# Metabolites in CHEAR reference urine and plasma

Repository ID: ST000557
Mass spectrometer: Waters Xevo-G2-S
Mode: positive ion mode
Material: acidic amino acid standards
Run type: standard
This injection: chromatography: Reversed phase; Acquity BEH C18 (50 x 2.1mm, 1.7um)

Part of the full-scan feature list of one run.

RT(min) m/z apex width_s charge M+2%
6.43 453.168 9.8e3 6 - -
6.43 729.133 2.9e3 6 1 -
6.43 514.128 2.1e3 8 - -
6.43 356.069 1.8e3 9 - -
6.44 415.212 1.2e5 6 1 2
6.44 437.193 1.2e5 5 1 4
6.44 460.269 7.4e4 5 - -
6.44 851.399 2.8e4 6 1 -
6.44 432.236 9.4e3 5 1 -
6.44 429.184 8.6e3 7 1 -
6.44 427.131 7.6e3 6 - -
6.44 119.086 6.7e3 6 - -
6.44 708.162 5.4e3 7 1 -
6.44 709.115 4.9e3 7 1 -
6.44 250.055 1.7e3 5 - -
6.46 499.163 3.5e3 12 - -
6.46 429.175 2.1e3 9 - -
6.46 417.230 1.9e3 9 - -
6.48 385.157 2.3e4 3 1 -
6.48 556.224 2.7e3 16 - -
6.48 578.267 2.2e3 5 - -
6.50 256.020 4.4e4 5 - -
6.50 258.018 1.7e4 6 1 -
6.50 385.174 5.6e3 5 - -
6.50 253.068 4.0e3 14 - -
6.50 393.148 2.9e3 5 - -
6.50 578.247 2.0e3 14 - -
6.53 266.937 1.9e3 51 - -
6.55 186.949 1.8e3 11 - -
6.57 1111.523 2.9e3 9 - -
6.58 555.046 2.2e3 10 - -
6.60 269.039 2.4e3 11 - -
6.62 460.268 2.7e4 4 - -
6.62 370.110 9.5e3 9 1 -
6.62 438.204 9.0e3 7 - -
6.62 258.020 3.2e3 8 - -
6.62 437.149 2.1e3 5 - -
6.64 256.020 1.4e4 6 - -
6.64 436.034 2.1e3 5 - -
6.64 110.021 1.9e3 24 - -
6.64 254.066 1.8e3 33 - -
6.66 555.054 2.0e3 10 1 -
6.66 336.593 2.0e3 3 - -
6.67 271.021 3.3e3 15 - -
6.69 125.987 9.5e3 158 1 -
6.69 167.013 7.3e3 147 - -
6.69 558.282 4.9e3 30 - -
6.69 556.226 2.7e3 9 - -
6.72 102.034 8.7e3 67 - -
6.72 1112.550 6.6e3 8 - -
6.72 578.256 3.8e3 8 - -
6.72 1111.595 2.3e3 5 - -
6.72 191.052 2.2e3 5 - -
6.72 208.069 2.0e3 4 - -
6.72 1113.534 1.7e3 11 - -
6.74 336.087 2.9e3 5 - -
6.74 558.294 1.7e3 12 - -
6.76 122.548 3.9e3 41 - -
6.76 143.997 2.3e3 71 - -
6.76 368.070 2.1e3 5 - -
6.76 253.082 1.8e3 18 - -
6.78 254.065 4.9e4 3 1 -
6.78 1111.537 4.3e3 12 - -
6.80 239.040 6.5e3 3 - -
6.80 296.033 3.7e3 31 1 -
6.80 184.986 3.6e3 29 - -
6.80 225.910 2.1e3 34 - -
6.83 444.252 2.8e3 7 - -
6.83 144.984 2.8e3 29 - -
6.85 111.021 9.2e3 38 - -
6.85 118.087 3.9e3 39 1 -
6.85 1112.547 3.7e3 6 - -
6.86 316.320 1.7e4 7 - -
6.86 372.072 1.9e3 10 - -
6.88 131.534 2.6e3 21 - -
6.90 442.260 1.9e3 7 - -
6.92 253.069 4.0e3 5 - -
6.92 272.961 3.1e3 7 - -
6.92 194.115 2.1e3 6 - -
6.94 270.036 1.1e7 6 1 37
6.94 255.012 8.6e5 6 1 36
6.94 274.030 1.7e5 6 1 -
6.94 154.066 1.5e5 6 - -
6.94 269.028 1.5e5 4 - -
6.94 271.984 7.9e4 5 - -
6.94 270.297 6.5e4 5 - -
6.94 155.072 5.6e4 6 - -
6.94 168.081 5.2e4 6 1 -
6.94 193.047 5.0e4 6 1 -
6.94 286.030 3.8e4 4 - -
6.94 115.055 3.1e4 7 1 6
6.94 156.081 3.0e4 6 - -
6.94 162.024 2.2e4 6 1 34
6.94 270.982 1.6e4 4 - -
6.94 288.028 1.3e4 5 - -
6.94 171.104 1.1e4 8 - -
6.94 170.097 1.1e4 5 - -
6.94 217.053 9.8e3 7 1 32
6.94 127.054 9.1e3 7 - -
6.94 237.046 8.0e3 43 - -
6.94 211.124 7.1e3 7 1 -
6.94 271.084 6.3e3 6 - -
6.94 167.074 4.4e3 6 - -
6.94 176.027 4.1e3 7 - -
6.94 254.005 3.8e3 5 - -
6.94 142.066 3.7e3 4 - -
6.94 153.058 3.5e3 6 - -
6.94 272.295 3.1e3 4 - -
6.94 357.258 1.8e3 6 - -
6.94 139.056 1.8e3 6 - -
6.95 191.050 1.5e5 7 - -
6.95 149.016 4.6e4 6 1 33
6.95 197.108 4.0e4 6 - -
6.95 128.062 3.6e4 6 - -
6.95 190.042 3.3e4 6 - -
6.95 270.999 2.9e4 6 - -
6.95 259.006 1.4e4 8 1 -
6.95 141.058 1.3e4 6 - -
6.95 126.047 1.1e4 7 - -
6.95 272.994 8.7e3 7 - -
6.95 140.050 8.0e3 5 - -
6.95 172.077 7.3e3 5 - -
6.95 129.068 6.8e3 7 - -
6.95 235.066 5.6e3 7 - -
6.95 188.019 4.5e3 4 - -
6.95 144.082 3.2e3 6 - -
6.95 130.068 2.8e3 6 - -
6.95 578.246 2.8e3 7 - -
6.95 203.045 2.6e3 5 - -
6.95 113.040 2.5e3 7 - -
6.95 118.065 2.1e3 9 - -
6.95 269.739 2.0e3 8 - -
6.97 192.050 2.9e4 7 - -
6.97 316.320 2.6e4 4 1 -
6.97 272.077 1.1e4 8 1 -
6.97 270.971 9.4e3 8 - -
6.97 390.058 4.8e3 7 - -
6.97 271.905 4.7e3 7 1 20
6.97 1111.525 4.4e3 5 - -
6.97 786.596 2.8e3 8 - -
6.99 819.478 3.3e5 3 - -
6.99 388.067 1.5e5 4 1 -
7.00 399.250 1.3e6 4 1 3
7.00 421.232 4.9e5 4 - -
7.00 444.308 6.1e4 4 1 -
7.00 299.161 3.9e4 6 - -
7.00 405.259 1.5e4 3 - -
7.00 387.056 2.6e3 5 - -
7.02 305.994 1.6e4 6 - -
7.04 358.201 4.1e3 6 - -
7.04 394.325 2.1e3 8 - -
7.06 558.283 2.7e3 9 - -
7.06 131.532 2.1e3 6 - -
7.08 395.277 6.6e4 4 1 -
7.08 355.283 1.9e4 4 1 -
7.08 418.353 1.3e4 4 - -
7.09 418.367 4.8e3 6 - -
7.09 301.136 2.9e3 5 - -
7.09 186.958 2.2e3 7 - -
7.09 169.087 1.8e3 7 - -
7.11 269.948 9.0e3 6 - -
7.13 158.963 2.2e3 32 - -
7.13 397.198 2.2e3 4 - -
7.14 1111.576 4.1e3 10 1 -
7.14 398.141 3.6e3 3 - -
7.16 501.114 6.9e3 10 - -
7.16 194.118 3.2e3 15 - -
7.18 178.124 2.9e3 20 - -
7.20 271.994 7.7e3 9 - -
7.22 395.276 4.6e4 4 1 -
7.22 355.282 9.9e3 5 - -
7.22 373.297 2.7e3 4 - -
7.22 341.264 2.4e3 8 - -
7.23 415.302 3.6e3 7 - -
7.27 194.120 3.2e3 5 - -
7.28 266.938 2.5e3 26 - -
7.28 190.048 1.8e3 4 - -
7.28 186.983 1.7e3 14 - -
7.30 102.034 7.9e3 50 - -
7.30 546.396 5.7e3 5 - -
7.30 551.354 3.8e3 5 - -
7.30 419.284 3.5e3 8 - -
7.30 595.377 3.1e3 4 - -
7.30 419.264 2.3e3 7 - -
7.32 303.996 3.2e4 4 - -
7.32 375.250 6.9e3 4 - -
7.32 502.370 6.2e3 4 - -
7.32 269.965 4.3e3 11 - -
7.32 122.548 4.0e3 50 - -
7.32 370.292 3.1e3 3 - -
7.32 414.319 2.6e3 3 - -
7.32 420.289 2.2e3 4 - -
7.34 458.415 3.6e3 7 - -
7.34 507.316 2.8e3 6 1 -
7.34 157.091 2.5e3 12 - -
7.36 514.180 2.1e4 3 - -
7.36 620.159 1.4e4 4 - -
7.36 597.079 5.1e3 5 1 -
7.36 184.986 4.4e3 59 - -
7.36 738.492 3.0e3 3 - -
7.36 575.089 2.7e3 5 - -
7.36 463.291 2.6e3 6 - -
7.37 649.448 2.1e4 3 - -
7.37 600.490 9.8e3 6 - -
7.37 694.479 5.0e3 5 - -
7.37 182.988 1.8e3 25 - -
7.39 600.466 6.4e4 4 1 -
7.39 644.493 4.8e4 4 - -
7.39 605.421 2.3e4 4 - -
7.39 689.501 3.9e3 4 - -
7.39 271.985 2.7e3 5 - -
7.39 253.072 1.8e3 17 - -
7.41 512.415 5.2e4 3 1 -
7.41 561.396 3.1e4 4 - -
7.41 517.370 3.0e4 5 1 -
7.42 429.318 4.1e4 3 1 -
7.42 468.389 3.7e4 4 - -
7.42 473.344 2.8e4 4 1 -
7.42 385.292 1.5e4 3 - -
7.42 408.371 5.6e3 9 - -
7.42 469.385 5.4e3 6 - -
7.44 474.024 6.4e3 6 - -
7.44 141.984 5.8e3 61 - -
7.44 1112.533 3.6e3 13 - -
7.44 558.274 2.9e3 18 - -
7.44 578.252 2.7e3 19 - -
7.48 176.953 2.2e3 33 - -
7.50 240.034 1.2e5 4 - -
7.50 242.032 7.4e4 3 - -
7.50 194.117 3.2e3 11 - -
7.50 188.026 2.8e3 4 - -
7.50 429.302 2.0e3 8 - -
7.51 341.265 1.6e4 4 - -
7.51 363.305 4.5e3 4 - -
7.51 556.208 1.8e3 16 - -
7.53 284.911 4.4e3 38 - -
7.55 139.989 1.5e4 94 - -
7.55 111.021 1.3e4 52 - -
7.55 578.341 6.3e3 6 - -
7.55 450.313 2.8e3 5 - -
7.55 558.285 2.7e3 10 - -
7.56 473.385 2.2e3 7 - -
7.56 225.916 1.8e3 11 - -
7.58 303.997 1.5e5 4 1 69
7.58 307.991 2.0e4 3 - -
7.58 290.969 7.2e3 3 - -
7.58 178.123 3.0e3 36 - -
7.58 787.614 2.8e3 21 - -
7.58 176.958 1.9e3 12 - -
7.60 356.077 5.6e5 4 1 11
7.60 188.053 1.9e4 4 - -
7.60 790.586 1.8e4 6 - -
7.60 332.329 7.1e3 8 - -
7.60 510.000 3.7e3 8 - -
7.60 834.595 3.7e3 7 - -
7.60 423.298 3.1e3 5 - -
7.60 144.081 3.0e3 5 - -
7.60 423.317 2.3e3 6 - -
7.60 511.990 2.1e3 5 - -
7.60 111.523 1.9e3 22 - -
7.62 747.558 1.0e4 3 1 -
7.62 747.594 4.9e3 4 - -
7.62 355.068 4.8e3 6 - -
7.62 269.993 4.6e3 15 - -
7.62 352.316 3.9e3 8 - -
7.62 791.611 3.4e3 4 - -
7.62 374.302 3.2e3 5 - -
7.62 174.957 3.1e3 62 - -
7.62 203.079 2.8e3 6 - -
7.62 115.052 2.0e3 7 - -
7.64 658.511 7.3e4 3 1 -
7.64 702.537 5.7e4 4 1 -
7.64 437.135 4.8e4 5 - -
7.64 663.466 3.0e4 5 - -
7.64 620.435 1.1e4 4 - -
7.64 439.123 3.7e3 8 - -
7.65 614.484 9.9e4 4 1 4
7.65 619.439 3.8e4 5 - -
7.65 438.108 5.6e3 6 - -
7.65 110.019 2.0e3 19 - -
7.67 570.458 1.1e5 5 1 -
7.67 526.430 9.6e4 5 1 -
7.67 575.413 5.0e4 5 - -
7.67 531.385 4.7e4 5 1 -
7.67 422.386 6.6e3 5 - -
7.67 422.365 2.4e3 11 - -
7.67 140.994 1.9e3 41 - -
7.67 271.975 1.9e3 7 - -
7.69 443.334 7.1e4 5 1 -
7.69 482.405 6.9e4 4 1 -
7.69 487.360 5.3e4 4 1 -
7.69 510.435 1.3e4 5 - -
7.69 466.402 6.8e3 5 - -
7.69 311.254 3.4e3 6 - -
7.69 421.347 3.2e3 4 - -
7.69 356.277 1.9e3 9 - -
7.70 438.378 3.2e4 5 - -
7.70 399.309 2.8e4 5 1 -
7.70 355.282 1.7e4 6 - -
7.70 394.351 1.2e4 5 - -
7.70 377.328 8.4e3 4 1 -
7.70 378.357 7.1e3 7 - -
7.70 274.027 4.5e3 11 - -
7.70 269.981 3.3e3 9 - -
7.70 378.325 2.6e3 8 - -
7.70 195.121 1.8e3 6 - -
7.72 427.319 3.8e3 5 - -
7.72 274.048 1.9e3 13 - -
7.74 427.301 1.5e4 4 - -
7.74 1111.546 6.7e3 40 1 -
7.74 112.018 6.0e3 50 - -
7.74 437.105 3.4e3 5 - -
7.74 194.118 3.2e3 31 - -
7.74 284.907 3.1e3 8 - -
7.74 133.064 3.0e3 36 - -
7.76 537.047 6.5e4 7 1 78
7.76 438.116 1.7e4 7 1 27
7.76 284.331 1.5e4 7 1 -
7.76 540.038 1.0e4 10 - -
7.76 338.341 6.3e3 7 1 -
7.76 131.534 5.1e3 48 - -
7.76 171.149 2.9e3 21 - -
7.76 660.645 2.4e3 6 - -
7.76 423.091 2.3e3 4 - -
7.78 279.093 1.3e4 50 1 -
7.78 172.113 1.1e4 51 - -
7.78 157.089 4.5e3 32 - -
7.78 146.981 3.7e3 41 - -
7.78 556.219 2.8e3 9 - -
7.78 253.074 2.5e3 11 - -
7.78 812.671 2.0e3 9 - -
7.78 245.135 1.7e3 25 - -
7.79 269.970 2.2e3 12 - -
7.79 378.296 2.1e3 6 - -
7.81 576.333 5.2e5 4 1 8
7.81 531.274 2.6e5 4 1 6
7.81 553.256 1.0e5 3 1 -
7.81 548.301 6.5e4 4 1 -
7.81 397.200 1.5e4 6 - -
7.81 788.606 4.1e3 9 1 -
7.81 157.091 3.6e3 9 - -
7.81 578.246 2.7e3 10 1 -
7.81 558.271 2.1e3 14 - -
7.81 296.033 1.8e3 14 - -
7.81 115.055 1.7e3 21 - -
7.83 144.983 8.6e3 41 - -
7.83 237.045 4.0e3 12 - -
7.83 133.065 3.3e3 21 - -
7.83 450.316 3.1e3 10 - -
7.83 809.583 2.1e3 9 1 -
7.84 274.042 3.3e3 7 - -
7.86 637.306 1.8e5 5 - -
7.86 659.288 1.1e5 4 - -
7.86 683.360 4.4e4 4 - -
7.86 760.563 8.6e3 7 - -
7.86 761.582 6.2e3 7 - -
7.86 760.602 5.4e3 5 - -
7.86 809.562 5.2e3 3 - -
7.86 103.956 2.6e3 24 - -
7.86 173.115 1.7e3 7 - -
7.88 279.088 8.1e3 5 - -
7.88 673.511 6.2e3 5 - -
7.88 174.087 1.7e3 7 - -
7.88 354.338 1.7e3 9 - -
7.90 584.473 5.2e4 4 - -
7.90 628.499 4.6e4 4 1 -
7.90 672.525 4.2e4 4 - -
7.90 677.468 8.9e3 3 - -
7.90 279.104 4.8e3 7 - -
7.90 118.087 4.6e3 54 - -
7.90 634.631 3.6e3 9 - -
7.90 785.658 2.5e3 16 - -
7.90 612.507 2.2e3 5 - -
7.90 354.331 1.9e3 9 - -
7.90 509.503 1.8e3 5 - -
7.90 284.319 1.7e3 8 - -
7.92 540.447 4.0e4 5 - -
7.92 452.407 6.2e3 6 - -
7.92 786.635 5.7e3 20 - -
7.92 634.464 5.0e3 3 - -
7.92 531.484 2.8e3 8 - -
7.92 301.079 2.0e3 9 - -
7.92 501.320 1.7e3 5 - -
7.93 353.266 1.9e5 3 - -
7.93 683.543 8.0e4 3 1 -
7.93 313.273 3.2e4 5 1 -
7.93 359.243 2.1e4 7 - -
7.93 521.079 1.3e4 3 - -
7.93 546.404 1.3e4 5 - -
7.93 590.429 1.2e4 5 - -
7.93 331.283 1.0e4 6 - -
7.93 350.257 9.2e3 7 - -
7.93 235.133 6.9e3 7 - -
7.93 788.621 5.8e3 11 - -
7.93 812.604 4.5e3 7 - -
7.93 812.696 2.0e3 8 - -
7.93 813.631 1.9e3 14 - -
7.93 788.582 1.7e3 11 - -
7.95 553.256 5.5e4 4 - -
7.95 501.376 4.6e4 4 1 -
